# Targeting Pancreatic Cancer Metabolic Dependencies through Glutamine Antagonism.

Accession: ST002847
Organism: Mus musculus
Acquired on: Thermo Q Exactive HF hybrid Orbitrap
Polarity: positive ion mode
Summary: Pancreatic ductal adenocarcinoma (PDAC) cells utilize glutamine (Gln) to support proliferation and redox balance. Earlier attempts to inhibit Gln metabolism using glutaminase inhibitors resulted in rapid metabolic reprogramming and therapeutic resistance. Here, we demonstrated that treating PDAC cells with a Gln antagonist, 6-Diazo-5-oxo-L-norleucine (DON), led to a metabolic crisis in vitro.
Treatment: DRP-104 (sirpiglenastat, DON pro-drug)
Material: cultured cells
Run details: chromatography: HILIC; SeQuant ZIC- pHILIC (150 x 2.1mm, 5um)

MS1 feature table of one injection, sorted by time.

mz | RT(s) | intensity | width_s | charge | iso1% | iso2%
137.9831 | 924 | 8.1e4 | 16 | - | - | -
290.0718 | 924 | 4.6e4 | 19 | - | - | -
121.8947 | 924 | 4.2e4 | 9 | - | - | -
212.1497 | 925 | 9.0e4 | 6 | - | - | -
121.9166 | 925 | 5.5e4 | 9 | - | - | -
133.0277 | 925 | 4.1e4 | 12 | - | - | -
78.0157 | 925 | 4.0e4 | 17 | - | - | -
220.9153 | 925 | 3.8e4 | 16 | - | - | -
168.0688 | 926 | 9.7e4 | 78 | - | - | -
254.9383 | 926 | 4.7e4 | 28 | - | - | -
78.0382 | 926 | 3.9e4 | 9 | - | - | -
121.8945 | 929 | 4.5e4 | 13 | - | - | -
262.8872 | 930 | 1.5e5 | 21 | - | - | -
176.9947 | 930 | 1.5e5 | 11 | - | - | -
310.0078 | 930 | 1.3e5 | 13 | - | - | -
292.9814 | 930 | 1.1e5 | 14 | - | - | -
354.0251 | 931 | 3.6e4 | 29 | - | - | -
121.9174 | 933 | 5.4e4 | 5 | - | - | -
830.9422 | 933 | 5.2e4 | 13 | - | - | -
164.9205 | 934 | 1.1e5 | 33 | - | - | -
314.9633 | 934 | 1.1e5 | 13 | - | - | -
198.9434 | 934 | 1.1e5 | 38 | - | - | -
444.0299 | 935 | 9.5e4 | 24 | - | - | -
121.9396 | 935 | 3.9e4 | 15 | - | - | -
744.8598 | 935 | 3.7e4 | 6 | - | - | -
145.9854 | 937 | 2.1e5 | 139 | - | - | -
121.9181 | 938 | 4.8e4 | 9 | - | - | -
111.0919 | 938 | 4.0e4 | 55 | - | - | -
78.0393 | 938 | 3.7e4 | 8 | - | - | -
121.8958 | 938 | 3.7e4 | 8 | - | - | -
152.0566 | 939 | 6.2e4 | 111 | - | - | -
212.1514 | 940 | 1.1e5 | 17 | - | - | -
212.0395 | 944 | 8.5e4 | 43 | - | - | -
830.8601 | 946 | 4.6e4 | 26 | - | - | -
906.3923 | 947 | 5.0e4 | 18 | - | - | -
933.7203 | 950 | 4.0e4 | 31 | - | - | -
165.0880 | 951 | 1.2e5 | 101 | - | - | -
212.0377 | 951 | 6.1e4 | 14 | - | - | -
474.9899 | 953 | 1.2e5 | 44 | 1 | 10 | -
121.9663 | 953 | 7.3e4 | 66 | - | - | -
496.9717 | 953 | 5.2e4 | 50 | - | - | -
988.4090 | 953 | 3.7e4 | 8 | - | - | -
988.6488 | 954 | 3.8e4 | 35 | - | - | -
988.4696 | 955 | 6.2e4 | 15 | - | - | -
988.7070 | 955 | 4.5e4 | 24 | - | - | -
215.0156 | 963 | 1.8e5 | 42 | 1 | 5 | -
988.8198 | 963 | 6.8e4 | 8 | - | - | -
933.8318 | 963 | 3.8e4 | 24 | - | - | -
988.7639 | 965 | 5.5e4 | 9 | - | - | -
988.8794 | 965 | 3.9e4 | 18 | - | - | -
933.8893 | 965 | 3.7e4 | 24 | - | - | -
212.1494 | 966 | 7.4e4 | 13 | - | - | -
175.1441 | 967 | 7.0e4 | 25 | - | - | -
988.5851 | 968 | 4.2e4 | 25 | - | - | -
212.0400 | 970 | 7.8e4 | 8 | - | - | -
121.9160 | 970 | 3.9e4 | 22 | - | - | -
640.0426 | 971 | 4.1e4 | 24 | - | - | -
988.5272 | 971 | 4.0e4 | 36 | - | - | -
906.5754 | 975 | 5.9e4 | 14 | - | - | -
156.0767 | 976 | 8.5e4 | 102 | - | - | -
744.7701 | 976 | 6.4e4 | 25 | - | - | -
300.8909 | 978 | 5.6e4 | 68 | - | - | -
744.6766 | 978 | 4.6e4 | 25 | - | - | -
262.9064 | 979 | 6.5e4 | 65 | - | - | -
767.1034 | 980 | 4.1e4 | 19 | - | - | -
121.9159 | 983 | 4.4e4 | 20 | - | - | -
121.9160 | 988 | 4.5e4 | 26 | - | - | -
369.2484 | 992 | 1.2e5 | 24 | 1 | 19 | -
185.1283 | 993 | 2.7e5 | 20 | - | - | -
682.7057 | 995 | 3.6e4 | 56 | - | - | -
104.0710 | 996 | 2.6e5 | 222 | - | - | -
172.1159 | 996 | 6.2e4 | 152 | - | - | -
744.6792 | 997 | 4.8e4 | 25 | - | - | -
392.1287 | 997 | 3.6e4 | 15 | - | - | -
179.1283 | 999 | 2.9e5 | 24 | - | - | -
357.2484 | 1000 | 1.5e5 | 24 | 1 | 15 | -
121.9663 | 1000 | 7.3e4 | 56 | - | - | -
298.1864 | 1001 | 9.4e4 | 30 | - | - | -
362.9839 | 1001 | 5.7e4 | 45 | - | - | -
830.8568 | 1001 | 4.8e4 | 8 | - | - | -
767.2576 | 1003 | 4.6e4 | 7 | - | - | -
988.5293 | 1003 | 3.6e4 | 21 | - | - | -
341.0022 | 1004 | 1.2e5 | 28 | - | - | -
212.0400 | 1004 | 8.7e4 | 12 | 1 | 20 | -
97.0287 | 1004 | 4.3e4 | 20 | - | - | -
906.3940 | 1004 | 4.3e4 | 24 | - | - | -
378.1130 | 1004 | 4.1e4 | 16 | - | - | -
179.6300 | 1004 | 3.6e4 | 25 | - | - | -
121.8942 | 1004 | 3.6e4 | 9 | - | - | -
422.0342 | 1008 | 5.2e4 | 18 | - | - | -
682.6209 | 1008 | 3.8e4 | 12 | - | - | -
405.0081 | 1009 | 2.7e5 | 17 | 1 | 10 | -
603.0211 | 1009 | 1.2e5 | 17 | 1 | 18 | -
598.0658 | 1009 | 1.0e5 | 17 | 1 | 18 | -
226.1797 | 1009 | 9.6e4 | 171 | - | - | -
121.9182 | 1009 | 4.5e4 | 14 | - | - | -
830.9445 | 1011 | 5.5e4 | 9 | - | - | -
212.1495 | 1012 | 7.5e4 | 13 | - | - | -
625.0031 | 1012 | 6.4e4 | 21 | 1 | 20 | -
830.8603 | 1012 | 4.3e4 | 5 | - | - | -
76.0764 | 1013 | 6.1e4 | 27 | - | - | -
121.9171 | 1013 | 4.4e4 | 5 | - | - | -
235.9126 | 1015 | 2.7e5 | 145 | - | - | -
250.0376 | 1015 | 1.6e5 | 20 | - | - | -
906.7586 | 1015 | 4.2e4 | 29 | - | - | -
152.0917 | 1017 | 4.6e4 | 43 | - | - | -
147.9836 | 1019 | 7.4e4 | 136 | - | - | -
113.0711 | 1019 | 4.2e4 | 141 | - | - | -
330.0719 | 1024 | 8.4e4 | 174 | - | - | -
144.9276 | 1028 | 4.3e4 | 36 | - | - | -
86.0824 | 1032 | 6.0e4 | 9 | - | - | -
86.1112 | 1032 | 5.4e4 | 7 | - | - | -
78.0125 | 1035 | 3.9e4 | 8 | - | - | -
906.5751 | 1037 | 5.1e4 | 5 | - | - | -
121.8900 | 1039 | 4.4e4 | 13 | - | - | -
86.1115 | 1040 | 1.3e5 | 9 | - | - | -
715.0579 | 1040 | 4.2e4 | 7 | - | - | -
86.0822 | 1041 | 1.3e5 | 13 | - | - | -
78.0246 | 1041 | 4.0e4 | 14 | - | - | -
121.9137 | 1045 | 6.5e4 | 13 | - | - | -
830.9434 | 1045 | 5.2e4 | 24 | 3 | 97 | -
121.9354 | 1045 | 5.0e4 | 18 | - | - | -
779.6988 | 1045 | 3.6e4 | 12 | - | - | -
152.0915 | 1045 | 3.6e4 | 22 | - | - | -
78.0362 | 1046 | 5.2e4 | 10 | - | - | -
78.0133 | 1046 | 4.6e4 | 13 | - | - | -
121.8914 | 1046 | 4.1e4 | 22 | - | - | -
86.1113 | 1048 | 1.8e5 | 18 | - | - | -
714.6406 | 1048 | 8.7e4 | 22 | - | - | -
78.0140 | 1049 | 4.8e4 | 14 | - | - | -
78.0254 | 1049 | 4.0e4 | 14 | - | - | -
121.8924 | 1050 | 5.5e4 | 10 | - | - | -
86.0679 | 1050 | 5.1e4 | 20 | - | - | -
78.0368 | 1050 | 5.1e4 | 9 | - | - | -
121.9149 | 1052 | 7.0e4 | 12 | - | - | -
714.5564 | 1053 | 5.8e4 | 30 | 3 | 73 | -
831.0268 | 1054 | 5.4e4 | 13 | - | - | -
121.9371 | 1056 | 5.0e4 | 28 | - | - | -
831.1945 | 1057 | 6.0e4 | 11 | - | - | -
906.4836 | 1057 | 6.0e4 | 11 | - | - | -
121.8929 | 1057 | 4.9e4 | 24 | - | - | -
86.0826 | 1058 | 1.8e5 | 17 | - | - | -
69.0706 | 1058 | 4.1e4 | 28 | - | - | -
78.0368 | 1058 | 3.9e4 | 23 | - | - | -
86.1116 | 1060 | 1.7e5 | 17 | 1 | 8 | -
659.8264 | 1060 | 3.8e4 | 8 | - | - | -
354.0346 | 1061 | 4.7e4 | 252 | - | - | -
78.0146 | 1061 | 4.7e4 | 25 | - | - | -
186.9117 | 1061 | 4.6e4 | 52 | - | - | -
78.0266 | 1061 | 4.4e4 | 20 | - | - | -
659.5915 | 1061 | 4.0e4 | 11 | - | - | -
659.6674 | 1064 | 5.4e4 | 9 | - | - | -
121.9388 | 1064 | 5.0e4 | 15 | - | - | -
830.8593 | 1064 | 4.7e4 | 25 | - | - | -
121.9183 | 1064 | 4.2e4 | 8 | - | - | -
779.5182 | 1065 | 4.4e4 | 30 | - | - | -
714.8077 | 1066 | 7.2e4 | 19 | - | - | -
779.6085 | 1066 | 4.4e4 | 25 | - | - | -
78.0143 | 1066 | 4.2e4 | 9 | - | - | -
78.0374 | 1066 | 3.8e4 | 11 | - | - | -
86.1114 | 1068 | 1.1e5 | 4 | - | - | -
121.9163 | 1068 | 5.8e4 | 13 | - | - | -
78.0257 | 1068 | 4.0e4 | 23 | - | - | -
86.1117 | 1069 | 1.3e5 | 9 | - | - | -
70.0658 | 1070 | 2.6e5 | 31 | - | - | -
659.7436 | 1070 | 5.6e4 | 36 | - | - | -
117.0741 | 1073 | 1.0e5 | 23 | - | - | -
344.1837 | 1073 | 6.0e4 | 28 | - | - | -
212.0400 | 1073 | 4.6e4 | 9 | - | - | -
134.1004 | 1074 | 8.3e4 | 24 | - | - | -
86.0830 | 1074 | 7.4e4 | 11 | - | - | -
212.1519 | 1074 | 4.0e4 | 8 | - | - | -
659.8219 | 1076 | 6.9e4 | 8 | - | - | -
714.4726 | 1076 | 6.2e4 | 17 | - | - | -
78.0376 | 1076 | 4.6e4 | 28 | - | - | -
659.6704 | 1077 | 4.3e4 | 27 | - | - | -
121.8933 | 1077 | 3.7e4 | 25 | - | - | -
121.9366 | 1080 | 3.6e4 | 15 | - | - | -
659.8997 | 1081 | 5.1e4 | 7 | - | - | -
189.1344 | 1084 | 1.3e5 | 20 | 1 | 7 | -
714.7235 | 1085 | 6.8e4 | 61 | - | - | -
714.8903 | 1085 | 5.5e4 | 10 | - | - | -
212.0383 | 1086 | 6.2e4 | 21 | - | - | -
121.9377 | 1086 | 3.7e4 | 19 | - | - | -
255.0968 | 1089 | 9.3e4 | 35 | - | - | -
659.7483 | 1089 | 5.6e4 | 16 | - | - | -
710.0772 | 1089 | 4.1e4 | 8 | - | - | -
212.1502 | 1092 | 6.6e4 | 8 | - | - | -
121.9160 | 1092 | 4.3e4 | 12 | - | - | -
144.1019 | 1097 | 1.3e5 | 22 | - | - | -
121.9167 | 1102 | 3.8e4 | 18 | - | - | -
220.9251 | 1105 | 1.6e5 | 403 | - | - | -
212.1509 | 1105 | 6.1e4 | 23 | - | - | -
164.9299 | 1108 | 2.9e5 | 94 | - | - | -
152.0917 | 1108 | 3.9e4 | 93 | - | - | -
212.0339 | 1109 | 3.6e4 | 27 | - | - | -
152.0566 | 1114 | 4.0e4 | 322 | - | - | -
100.1124 | 1115 | 5.5e4 | 270 | - | - | -
112.0871 | 1116 | 2.2e5 | 418 | - | - | -
212.0391 | 1119 | 6.6e4 | 49 | - | - | -
